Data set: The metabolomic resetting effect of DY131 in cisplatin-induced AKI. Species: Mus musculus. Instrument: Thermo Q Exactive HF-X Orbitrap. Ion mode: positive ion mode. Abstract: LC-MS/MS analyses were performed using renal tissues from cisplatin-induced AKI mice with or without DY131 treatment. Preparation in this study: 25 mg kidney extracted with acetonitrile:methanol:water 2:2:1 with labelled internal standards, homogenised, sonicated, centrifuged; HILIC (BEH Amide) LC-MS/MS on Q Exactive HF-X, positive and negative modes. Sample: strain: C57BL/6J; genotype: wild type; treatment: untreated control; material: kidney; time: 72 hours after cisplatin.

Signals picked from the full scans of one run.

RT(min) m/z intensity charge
7.26 121.1 1.8e4 -
7.26 498.1 1.6e4 -
7.28 388.2 2.7e5 1
7.28 428.0 2.6e5 1
7.28 544.1 1.2e5 -
7.28 217.0 1.1e5 -
7.28 314.1 8.2e4 -
7.28 289.1 6.9e4 -
7.28 285.1 5.9e4 -
7.28 601.3 4.3e4 -
7.28 566.1 4.2e4 -
7.28 527.1 4.2e4 -
7.28 145.1 2.9e4 -
7.28 419.3 2.8e4 -
7.29 164.1 1.5e5 -
7.29 276.1 7.3e4 -
7.29 235.1 6.7e4 -
7.29 215.1 5.9e4 -
7.29 298.1 5.9e4 -
7.31 249.1 2.7e5 -
7.31 234.1 9.3e4 -
7.31 272.1 5.9e4 -
7.31 330.1 4.5e4 -
7.31 402.2 4.3e4 -
7.31 483.1 2.4e4 -
7.31 482.1 2.4e4 -
7.33 246.1 2.1e5 -
7.33 319.1 1.7e5 -
7.33 331.1 1.2e5 -
7.33 360.1 8.6e4 -
7.33 454.2 7.6e4 -
7.33 291.2 6.4e4 -
7.33 328.1 4.6e4 -
7.34 309.1 2.7e5 -
7.34 306.1 1.7e5 -
7.34 305.1 1.3e5 -
7.34 204.1 1.1e5 -
7.34 190.1 8.9e4 -
7.34 186.1 6.7e4 -
7.34 486.0 4.3e4 -
7.34 313.1 2.6e4 -
7.34 179.1 1.5e4 -
7.36 323.1 6.0e4 -
7.36 373.1 3.5e4 -
7.36 74.1 3.4e4 -
7.36 289.3 2.4e4 -
7.37 141.1 1.5e5 -
7.37 412.1 9.9e4 -
7.37 363.1 5.2e4 -
7.37 395.1 3.4e4 -
7.39 142.1 2.6e5 -
7.39 575.1 2.0e5 -
7.39 347.2 1.7e5 -
7.39 404.2 8.8e4 -
7.39 159.1 8.6e4 -
7.39 287.1 6.6e4 -
7.39 295.1 6.3e4 -
7.39 337.1 4.3e4 -
7.39 597.1 3.5e4 -
7.40 582.1 2.6e5 -
7.40 365.2 1.9e5 1
7.40 310.2 5.7e4 -
7.40 328.2 3.3e4 -
7.40 324.1 1.6e4 -
7.42 275.1 2.5e5 -
7.42 191.1 1.7e5 -
7.42 108.1 5.4e4 -
7.42 272.1 3.7e4 -
7.42 518.1 3.3e4 -
7.44 810.1 1.1e5 -
7.44 274.1 4.2e4 -
7.44 175.1 2.9e4 -
7.44 335.1 2.7e4 -
7.44 200.1 2.7e4 -
7.45 500.1 3.3e5 1
7.45 327.1 1.4e5 -
7.45 584.1 1.1e5 -
7.45 285.1 8.9e4 -
7.45 153.1 8.0e4 -
7.45 265.0 3.7e4 -
7.47 389.2 3.2e5 1
7.47 118.1 2.2e5 -
7.47 530.1 1.1e5 1
7.47 292.1 6.2e4 -
7.47 212.2 4.5e4 -
7.47 244.1 2.6e4 -
7.47 320.1 1.9e4 -
7.48 208.2 2.8e5 1
7.48 458.1 1.5e5 -
7.48 915.2 1.4e5 -
7.48 310.2 1.4e5 -
7.48 485.1 1.2e5 -
7.48 271.1 1.2e5 -
7.48 225.2 1.1e5 -
7.48 467.0 1.1e5 -
7.48 74.1 3.5e4 -
7.48 536.2 2.3e4 -
7.50 412.1 2.3e5 -
7.50 468.1 2.2e5 1
7.50 695.1 2.1e5 -
7.50 351.2 1.8e5 -
7.50 264.0 1.5e5 -
7.50 234.1 1.4e5 -
7.50 559.1 1.4e5 -
7.50 237.2 7.3e4 -
7.50 717.1 6.8e4 -
7.50 380.1 6.5e4 -
7.50 386.0 4.7e4 -
7.50 255.1 4.1e4 -
7.50 296.1 1.5e4 -
7.51 282.1 2.0e5 -
7.51 269.1 1.6e5 -
7.51 268.1 1.1e5 -
7.51 300.2 3.5e4 -
7.51 177.1 2.4e4 -
7.53 235.1 2.6e5 -
7.53 152.1 8.3e4 -
7.53 381.1 5.9e4 -
7.53 346.1 5.6e4 -
7.53 450.1 5.4e4 -
7.53 253.1 3.6e4 -
7.53 425.0 2.6e4 -
7.53 70.2 1.1e4 -
7.55 256.3 6.3e4 -
7.56 168.1 1.7e5 -
7.56 405.0 1.3e5 -
7.56 257.0 8.8e4 -
7.56 190.1 6.4e4 -
7.56 127.1 6.0e4 -
7.56 214.1 5.9e4 -
7.56 251.0 4.9e4 -
7.56 260.1 4.6e4 -
7.56 498.1 3.5e4 -
7.58 353.1 3.0e5 -
7.58 341.1 2.8e5 -
7.58 126.1 2.1e5 -
7.58 288.3 1.9e5 1
7.58 318.1 1.8e5 -
7.58 587.3 1.0e5 -
7.58 427.0 7.8e4 -
7.58 807.2 6.3e4 -
7.58 310.1 5.6e4 -
7.59 337.1 6.5e4 -
7.59 177.1 2.3e4 -
7.59 267.1 1.5e4 -
7.61 542.1 2.3e5 -
7.61 428.0 1.4e5 -
7.61 524.1 1.2e5 -
7.61 140.1 4.8e4 -
7.61 221.1 4.2e4 -
7.61 336.1 3.2e4 -
7.61 81.0 1.8e4 -
7.61 270.1 1.5e4 -
7.62 364.1 2.9e5 -
7.62 219.1 1.3e5 -
7.62 317.1 6.6e4 -
7.62 409.2 6.6e4 -
7.62 382.1 4.5e4 -
7.62 564.0 3.6e4 -
7.62 400.1 3.3e4 -
7.62 408.2 3.1e4 -
7.64 182.1 2.0e5 -
7.64 359.0 5.1e4 -
7.65 232.1 5.3e4 -
7.65 179.1 1.8e4 -
7.67 200.1 4.5e4 -
7.67 180.1 3.8e4 -
7.67 457.0 3.2e4 -
7.67 303.2 3.1e4 -
7.68 375.1 2.6e5 -
7.68 165.0 1.3e5 -
7.68 620.1 1.0e5 -
7.68 196.0 9.0e4 -
7.68 298.2 8.1e4 1
7.68 326.0 7.7e4 -
7.68 233.1 6.2e4 -
7.68 278.1 4.6e4 -
7.68 287.1 4.0e4 -
7.68 133.1 3.1e4 -
7.68 167.1 2.9e4 -
7.68 272.0 2.2e4 -
7.70 208.2 3.0e5 -
7.70 319.1 2.4e5 -
7.70 246.1 1.2e5 -
7.70 289.1 7.5e4 -
7.70 163.1 6.1e4 -
7.70 842.1 4.9e4 -
7.70 342.1 4.7e4 -
7.70 472.2 4.6e4 -
7.70 497.1 4.2e4 -
7.70 177.1 2.6e4 -
7.70 72.1 1.5e4 -
7.72 118.1 2.2e5 -
7.72 420.2 2.1e5 -
7.72 302.1 8.5e4 -
7.72 265.0 7.1e4 -
7.72 284.1 7.0e4 -
7.72 340.1 4.2e4 -
7.72 230.1 3.2e4 -
7.72 189.1 3.0e4 -
7.72 198.1 3.0e4 -
7.72 215.1 1.7e4 -
7.73 423.0 2.3e5 1
7.73 486.0 1.9e5 -
7.73 465.1 1.2e5 -
7.73 511.1 1.0e5 -
7.73 212.1 5.7e4 -
7.73 441.1 4.5e4 -
7.73 309.2 1.9e4 -
7.75 202.1 1.2e5 -
7.75 300.1 1.1e5 -
7.75 192.0 6.4e4 -
7.75 210.0 4.6e4 -
7.75 228.1 4.4e4 -
7.75 275.1 4.0e4 -
7.75 284.2 3.9e4 -
7.75 308.1 3.7e4 -
7.75 306.0 3.5e4 -
7.75 321.1 3.3e4 -
7.75 680.1 3.0e4 -
7.75 385.1 2.6e4 -
7.76 204.1 2.1e5 -
7.76 273.1 1.3e5 1
7.76 186.1 1.2e5 -
7.76 207.1 7.7e4 -
7.76 172.1 3.5e4 -
7.76 416.1 3.4e4 -
7.76 328.2 3.3e4 -
7.76 290.1 2.8e4 -
7.78 584.1 1.8e5 -
7.78 422.0 7.7e4 -
7.78 260.1 4.5e4 -
7.78 179.1 2.0e4 -
7.79 697.1 2.4e5 -
7.79 371.0 2.2e5 -
7.79 324.2 1.7e5 1
7.79 380.1 1.4e5 -
7.79 322.0 1.2e5 -
7.79 314.2 6.7e4 -
7.79 256.3 6.4e4 -
7.79 387.0 5.8e4 -
7.79 178.1 4.7e4 -
7.79 396.1 4.4e4 -
7.79 312.1 4.4e4 -
7.79 294.1 3.5e4 -
7.79 243.1 3.2e4 -
7.81 324.1 3.0e5 1
7.81 288.3 1.7e5 -
7.81 369.1 3.6e4 -
7.81 311.0 3.2e4 -
7.81 250.1 3.1e4 -
7.81 242.2 2.0e4 -
7.81 527.1 1.8e4 -
7.82 427.0 3.6e4 -
7.82 151.1 3.3e4 -
7.82 305.1 3.0e4 -
7.82 296.2 2.8e4 -
7.82 177.1 2.7e4 -
7.82 304.1 2.6e4 -
7.82 189.1 1.5e4 -
7.84 194.2 8.8e4 -
7.84 146.1 5.3e4 -
7.84 499.0 3.6e4 -
7.86 277.1 1.5e5 -
7.86 224.1 9.0e4 -
7.86 313.0 8.0e4 -
7.86 344.1 4.9e4 -
7.86 315.1 4.4e4 -
7.86 280.1 4.2e4 -
7.86 209.2 4.0e4 -
7.86 270.1 2.4e4 -
7.86 267.1 2.4e4 -
7.86 251.1 2.3e4 -
7.87 284.1 2.8e5 1
7.87 302.1 1.5e5 -
7.87 370.1 4.1e4 -
7.87 696.1 3.2e4 -
7.87 103.1 1.5e4 -
7.89 213.1 2.1e4 -
7.89 391.1 1.5e4 -
7.90 661.1 1.2e5 -
7.90 486.1 9.4e4 -
7.90 431.0 2.9e4 -
7.90 304.1 2.7e4 -
7.90 469.1 2.1e4 -
7.90 677.1 1.9e4 -
7.90 254.1 1.4e4 -
7.92 281.0 6.9e4 -
7.92 229.1 6.1e4 -
7.92 815.1 6.0e4 -
7.92 663.1 5.8e4 -
7.92 176.0 5.1e4 -
7.92 209.2 3.6e4 -
7.92 317.0 2.4e4 -
7.94 373.9 3.2e4 -
7.94 1046.2 1.5e4 -
7.95 274.1 2.1e5 -
7.95 631.1 1.6e5 -
7.95 372.1 8.3e4 -
7.95 390.1 3.3e4 -
7.95 201.0 2.7e4 -
7.95 502.0 2.3e4 -
7.95 326.2 1.7e4 -
7.97 377.1 8.2e4 -
7.97 80.0 7.1e4 -
7.97 279.0 4.4e4 -
7.97 416.9 1.7e4 -
7.97 203.0 1.3e4 -
7.98 82.1 2.4e5 -
7.98 483.0 4.7e4 -
7.98 303.0 2.7e4 -
7.98 269.2 1.6e4 -
8.00 198.1 1.1e5 -
8.00 450.0 8.1e4 -
8.00 478.1 7.5e4 -
8.00 272.2 4.4e4 -
8.00 207.2 2.8e4 -
8.00 276.2 2.8e4 -
8.00 191.1 2.0e4 -
8.01 679.1 2.4e5 1
8.01 253.1 1.5e5 -
8.01 119.1 7.3e4 -
8.01 216.1 2.0e4 -
8.01 326.2 1.8e4 -
8.03 380.1 3.4e5 -
8.03 177.1 3.5e4 -
8.04 155.0 2.6e5 -
8.04 362.0 1.5e5 -
8.04 319.2 1.2e5 -
8.04 212.2 5.1e4 -
8.04 569.1 4.6e4 -
8.06 288.3 1.8e5 -
8.06 194.1 1.3e5 -
8.06 305.0 8.0e4 -
8.06 494.2 6.3e4 -
8.06 441.0 6.1e4 -
8.06 183.1 5.0e4 -
8.06 468.1 4.9e4 -
8.06 487.1 4.7e4 -
8.07 164.0 1.5e5 -
8.07 424.1 1.1e5 -
8.07 530.8 6.8e4 -
8.07 367.0 6.5e4 1
8.07 239.1 5.4e4 -
8.07 244.0 3.5e4 -
8.09 261.2 9.1e4 -
8.09 285.1 3.1e4 -
8.11 444.0 6.7e4 -
8.11 561.2 6.6e4 -
8.11 281.1 4.4e4 -
8.11 470.2 2.4e4 -
8.11 303.0 2.2e4 -
8.11 413.0 2.0e4 -
8.11 476.1 1.7e4 -
8.12 321.1 1.3e5 -
8.12 138.0 9.4e4 -
8.12 389.1 7.6e4 -
8.12 320.1 5.1e4 -
8.12 312.1 1.4e4 -
8.14 263.1 1.3e5 -
8.14 310.2 7.0e4 -
8.14 856.1 5.4e4 -
8.14 469.1 4.2e4 -
8.14 352.1 3.5e4 -
8.14 251.1 2.1e4 -
8.14 280.1 1.7e4 -
8.14 300.0 1.7e4 -
8.15 292.1 1.2e5 -
8.15 190.1 2.9e4 -
8.17 284.2 3.8e4 -
8.17 228.2 3.3e4 -
8.17 332.2 2.6e4 -
8.18 291.1 3.1e5 -
8.18 276.1 1.5e5 -
8.18 227.0 6.2e4 -
8.18 214.0 6.0e4 -
8.20 256.3 6.1e4 -
8.22 425.0 3.3e5 1
8.22 443.0 1.5e5 -
8.22 221.0 6.3e4 -
8.22 159.1 4.0e4 -
8.22 246.1 3.9e4 -
8.23 272.1 1.8e5 -
8.23 370.1 1.0e5 -
8.23 199.2 4.0e4 -
8.23 328.2 3.0e4 -
8.26 205.1 3.4e5 -
8.26 605.3 1.1e5 -
8.26 200.1 5.0e4 -
8.26 155.1 4.8e4 -
8.28 240.1 2.2e5 -
8.28 399.1 1.8e5 -
8.28 166.0 1.5e5 -
8.28 419.3 4.7e4 -
8.28 325.1 4.4e4 -
8.28 191.1 3.5e4 -
8.29 183.4 3.1e5 -
8.29 184.8 3.1e5 -
8.29 264.0 1.3e5 -
8.29 427.1 6.6e4 -
